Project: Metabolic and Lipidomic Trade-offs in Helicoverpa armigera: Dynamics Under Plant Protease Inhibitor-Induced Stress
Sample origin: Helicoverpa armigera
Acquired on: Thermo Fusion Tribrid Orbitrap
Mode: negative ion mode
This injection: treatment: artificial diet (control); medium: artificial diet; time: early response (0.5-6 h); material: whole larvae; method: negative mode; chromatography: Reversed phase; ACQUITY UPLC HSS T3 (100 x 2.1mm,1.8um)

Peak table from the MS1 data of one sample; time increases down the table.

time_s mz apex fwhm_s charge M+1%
717 795.5346 1.2e5 14 - -
721 830.5951 1.8e7 25 1 48
721 898.5807 1.4e6 39 1 52
721 856.6085 7.7e5 28 1 52
721 820.5665 1.7e5 41 - -
721 301.1666 9.7e4 14 - -
723 728.5601 4.7e6 12 1 41
723 830.5613 2.0e5 21 1 34
724 744.5566 4.4e6 14 1 45
724 598.5437 1.8e5 18 1 41
726 652.5537 9.6e5 19 1 43
726 628.5537 6.6e5 12 1 42
726 812.5446 3.6e5 19 1 43
726 830.5505 1.3e5 25 1 53
726 423.4215 1.2e5 16 1 30
728 818.6388 1.2e5 18 - -
730 610.5434 8.0e6 16 1 40
730 752.5613 1.2e6 28 1 48
730 640.5536 4.8e5 18 1 39
730 715.5777 2.8e5 18 1 50
730 622.5427 1.5e5 19 1 34
730 821.5701 9.1e4 39 - -
733 771.5758 5.4e5 19 - -
733 601.5178 1.1e5 18 - -
737 842.6368 1.9e5 12 1 52
739 770.5724 1.1e6 16 - -
739 819.6249 1.0e6 18 1 48
739 818.5935 6.5e5 16 1 44
739 740.5615 6.0e5 14 1 44
739 778.6176 3.2e5 20 - -
739 600.5142 2.5e5 16 - -
739 966.5680 2.3e5 27 1 57
739 772.5787 1.3e5 19 - -
739 838.5577 1.1e5 20 1 50
740 612.5573 1.8e6 12 1 38
740 758.5715 1.9e5 12 1 47
744 789.6138 9.7e5 18 1 46
744 742.5770 2.9e5 14 1 45
744 887.6120 1.3e5 16 - -
746 654.5689 1.7e6 14 1 42
746 801.6138 8.5e5 21 1 51
746 666.5688 5.9e5 12 1 44
746 698.5952 5.1e5 14 1 49
746 609.5588 4.1e5 14 1 27
746 796.5488 3.8e5 12 1 45
746 642.5690 3.0e5 14 1 41
746 831.6210 2.3e5 16 1 62
746 869.6011 1.5e5 21 1 43
746 644.5400 1.4e5 14 1 45
746 864.5357 1.2e5 14 1 49
747 624.5581 9.8e5 12 1 42
747 636.5582 8.6e5 14 1 42
747 844.6527 1.0e5 12 1 52
751 730.5766 9.5e5 12 1 45
751 798.5649 1.3e5 12 1 44
753 754.5774 6.9e6 14 1 46
753 822.5641 1.1e6 14 1 46
753 844.6079 3.4e5 21 1 50
753 890.5510 3.1e5 14 1 49
753 958.5385 1.1e5 12 1 50
755 821.6408 2.1e5 18 1 50
756 656.5844 9.3e5 14 1 46
756 626.5740 3.3e5 14 1 45
758 756.5905 4.1e6 16 1 43
758 824.5799 6.1e5 16 1 47
758 712.6106 3.7e5 14 1 49
758 772.5869 3.7e5 16 1 51
758 791.6306 1.2e5 14 1 52
760 680.5843 8.7e5 14 1 42
760 957.7409 1.1e5 14 1 65
762 668.5844 5.6e5 14 1 44
762 833.6359 2.6e5 20 1 54
762 892.5668 1.7e5 29 1 49
762 650.5738 1.0e5 12 1 41
763 638.5739 1.8e6 14 1 45
763 628.5447 1.4e5 13 1 43
765 832.6081 4.8e6 20 1 48
765 806.5927 3.7e5 18 1 48
765 798.6031 1.2e5 16 1 57
767 900.5953 8.9e5 22 1 49
767 845.6390 3.8e5 18 1 50
767 1036.5704 1.1e5 23 1 57
769 968.5829 2.6e5 23 1 55
769 816.6136 2.1e5 20 1 51
771 803.6295 2.0e6 20 1 50
771 871.6164 3.9e5 18 1 47
771 939.6042 1.5e5 20 1 50
772 640.5895 9.1e5 14 1 43
772 670.6002 3.1e5 13 1 45
774 726.6263 1.2e6 13 1 46
774 749.5889 3.2e5 13 1 69
774 716.5975 1.4e5 16 1 49
774 884.6396 1.1e5 20 1 52
776 682.6000 7.3e5 13 1 48
776 637.5896 1.3e5 14 1 39
778 652.5893 2.5e5 13 1 44
778 664.5893 1.9e5 13 1 46
780 858.6234 1.0e6 22 1 52
780 959.7562 2.0e5 13 1 62
780 926.6111 1.9e5 23 1 53
